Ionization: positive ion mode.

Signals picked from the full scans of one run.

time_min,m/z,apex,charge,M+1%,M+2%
17.26,419.315,4.9e1,-,-,-
17.26,617.518,2.5e1,-,-,-
17.26,530.392,2.4e1,-,-,-
17.27,1043.481,3.2e1,1,53,-
17.28,570.433,3.3e1,-,-,-
17.29,327.246,5.1e1,-,-,-
17.29,236.962,4.4e1,-,-,-
17.29,587.439,2.4e1,-,-,-
17.30,934.526,2.6e1,-,-,-
17.31,848.494,8.9e1,-,-,-
17.31,822.450,3.5e1,-,-,-
17.31,177.053,2.6e1,-,-,-
17.33,391.282,4.8e1,-,-,-
17.33,338.341,3.3e1,-,-,-
17.34,190.954,5.1e1,-,-,-
17.35,234.962,4.2e1,-,-,-
17.35,765.529,3.5e1,-,-,-
17.35,893.499,3.3e1,-,-,-
17.36,102.073,5.9e1,-,-,-
17.36,440.350,2.3e1,-,-,-
17.37,948.724,2.3e1,-,-,-
17.38,910.474,2.6e1,-,-,-
17.39,663.454,8.7e1,1,48,-
17.39,763.513,6.2e1,-,-,-
17.39,933.521,3.3e1,-,-,-
17.39,608.295,2.7e1,-,-,-
17.39,782.411,2.7e1,-,-,-
17.39,889.516,2.5e1,-,-,-
17.39,862.469,2.4e1,-,-,-
17.40,764.535,8.7e1,-,-,-
17.40,190.957,4.9e1,-,-,-
17.40,860.663,5.5e1,1,39,-
17.40,170.094,2.4e1,-,-,-
17.40,146.981,2.3e1,-,-,-
17.41,816.637,5.8e1,1,53,-
17.41,822.435,2.7e1,-,-,-
17.42,501.352,3.8e1,-,-,-
17.42,182.189,3.5e1,-,-,-
17.42,769.549,3.3e1,-,-,-
17.42,440.356,2.6e1,-,-,-
17.42,802.494,2.5e1,-,-,-
17.43,740.499,9.4e1,-,-,-
17.43,857.415,8.5e1,1,47,-
17.43,700.459,6.6e1,1,55,-
17.43,658.412,4.6e1,-,-,-
17.43,503.365,3.7e1,-,-,-
17.43,762.455,3.5e1,-,-,-
17.44,309.234,8.9e1,-,-,-
17.44,698.441,8.8e1,-,-,-
17.44,772.609,6.9e1,1,49,-
17.44,660.430,4.7e1,-,-,-
17.44,741.492,4.5e1,-,-,-
17.44,461.317,4.2e1,-,-,-
17.44,749.510,3.2e1,-,-,-
17.44,591.485,2.7e1,-,-,-
17.44,750.499,2.6e1,-,-,-
17.45,855.410,8.2e1,-,-,-
17.45,543.407,3.6e1,-,-,-
17.45,789.477,3.3e1,-,-,-
17.45,780.539,3.3e1,-,-,-
17.45,694.429,2.6e1,-,-,-
17.46,728.577,7.7e1,1,36,-
17.48,673.426,6.0e1,1,46,-
17.48,337.268,5.7e1,-,-,-
17.48,687.445,5.6e1,-,-,-
17.48,749.451,4.9e1,-,-,-
17.48,775.520,4.8e1,-,-,-
17.48,684.557,4.8e1,-,-,-
17.48,691.422,4.7e1,-,-,-
17.48,836.580,3.6e1,-,-,-
17.49,819.583,8.7e1,-,-,-
17.49,838.564,6.0e1,-,-,-
17.49,859.594,5.6e1,1,68,-
17.49,713.451,4.6e1,-,-,-
17.49,229.143,3.3e1,-,-,-
17.49,707.382,2.6e1,-,-,-
17.50,633.397,6.9e1,-,-,-
17.50,800.523,4.9e1,-,-,-
17.50,806.563,4.1e1,-,-,-
17.50,829.517,3.0e1,-,-,-
17.50,611.470,2.3e1,-,-,-
17.51,640.531,4.6e1,1,36,-
17.51,760.488,3.2e1,-,-,-
17.51,788.468,8.5e1,-,-,-
17.51,828.500,6.0e1,-,-,-
17.51,771.464,5.2e1,-,-,-
17.51,772.482,3.9e1,-,-,-
17.51,309.201,3.7e1,-,-,-
17.51,702.431,3.5e1,-,-,-
17.51,714.463,3.3e1,-,-,-
17.52,728.478,3.5e1,-,-,-
17.52,732.473,2.4e1,-,-,-
17.55,188.957,5.9e1,-,-,-
17.55,234.961,4.8e1,-,-,-
17.55,236.960,3.7e1,-,-,-
17.55,889.525,2.9e1,-,-,-
17.56,848.500,4.3e1,-,-,-
17.56,391.281,3.7e1,-,-,-
17.57,928.566,5.0e1,1,68,-
17.57,482.825,2.7e1,-,-,-
